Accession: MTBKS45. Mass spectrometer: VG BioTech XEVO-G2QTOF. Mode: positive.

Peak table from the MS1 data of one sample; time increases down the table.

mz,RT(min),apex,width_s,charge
184.987,6.38,3.8e2,2,-
182.985,6.38,5.3e2,2,-
130.007,6.39,2.9e2,1,-
169.978,6.40,3.3e2,1,-
128.951,6.42,4.2e2,4,-
159.965,6.42,3.6e2,4,-
182.987,6.43,5.3e2,1,-
111.523,6.44,4.1e2,1,-
113.964,6.45,4.0e2,1,-
171.994,6.45,3.6e2,1,-
128.954,6.45,3.3e2,1,-
110.521,6.45,2.8e2,2,-
126.974,6.46,2.7e2,1,-
184.987,6.46,3.2e2,3,-
158.004,6.46,4.0e2,2,-
130.008,6.47,2.8e2,1,-
199.987,6.48,4.1e2,2,-
184.984,6.48,3.9e2,1,-
159.966,6.48,3.0e2,3,-
113.017,6.48,2.6e2,1,-
111.521,6.50,3.2e2,2,-
158.004,6.50,4.3e2,1,-
154.987,6.50,3.9e2,2,-
182.986,6.50,4.8e2,3,-
156.967,6.51,3.3e2,1,-
137.988,6.51,2.7e2,2,-
169.977,6.51,3.8e2,1,-
171.997,6.51,2.6e2,1,-
128.951,6.53,4.6e2,4,-
199.987,6.53,3.1e2,1,-
169.980,6.53,3.8e2,1,-
159.963,6.53,3.3e2,1,-
130.008,6.53,3.0e2,1,-
141.962,6.54,3.5e2,1,-
169.976,6.54,4.6e2,0,-
182.989,6.54,4.6e2,1,-
182.985,6.55,5.4e2,4,-
171.149,6.55,3.8e2,1,-
110.521,6.55,2.8e2,1,-
171.994,6.55,3.2e2,2,-
141.959,6.56,5.7e2,5,-
111.521,6.56,3.1e2,2,-
169.979,6.57,3.2e2,1,-
158.004,6.57,3.7e2,2,-
128.951,6.58,4.5e2,1,-
154.993,6.58,3.3e2,2,-
128.948,6.59,2.6e2,1,-
110.524,6.60,2.9e2,1,-
158.004,6.61,3.0e2,1,-
184.991,6.62,2.9e2,0,-
139.992,6.62,2.7e2,0,-
112.517,6.62,2.6e2,1,-
184.986,6.62,4.8e2,4,1
128.948,6.63,4.2e2,1,-
111.521,6.63,3.1e2,2,-
113.016,6.63,2.6e2,1,-
171.152,6.63,3.3e2,1,-
137.988,6.63,2.9e2,1,-
159.968,6.64,3.0e2,1,-
110.520,6.64,2.9e2,2,-
184.990,6.64,3.5e2,0,-
199.989,6.64,5.4e2,1,-
112.520,6.64,2.6e2,0,-
171.993,6.65,4.3e2,1,-
158.004,6.65,3.4e2,2,-
128.951,6.66,4.5e2,6,-
182.962,6.66,2.7e2,0,-
199.991,6.67,4.3e2,1,-
154.995,6.67,2.8e2,0,-
158.002,6.68,2.8e2,2,-
158.004,6.69,4.5e2,2,-
199.986,6.69,3.8e2,2,-
110.521,6.70,2.9e2,1,-
171.992,6.70,3.3e2,1,-
184.983,6.70,2.8e2,2,-
154.991,6.70,4.3e2,1,-
171.150,6.70,3.4e2,2,-
128.951,6.71,4.6e2,1,-
137.989,6.71,2.8e2,2,-
169.978,6.72,4.2e2,6,-
113.963,6.72,4.2e2,1,-
184.987,6.72,3.6e2,2,-
171.995,6.72,3.4e2,1,-
111.521,6.73,3.6e2,2,-
199.988,6.74,5.4e2,4,-
159.966,6.74,4.3e2,1,-
171.147,6.75,2.9e2,1,-
113.017,6.75,2.6e2,1,-
182.988,6.75,3.9e2,1,-
184.988,6.76,3.8e2,1,-
154.994,6.76,3.2e2,1,-
169.977,6.76,3.5e2,2,-
110.521,6.77,2.8e2,2,-
158.003,6.78,4.3e2,1,-
137.988,6.78,4.4e2,0,-
171.993,6.79,2.7e2,1,-
154.992,6.79,4.0e2,1,-
139.987,6.80,3.6e2,2,-
159.966,6.81,3.4e2,1,-
158.003,6.81,3.3e2,3,-
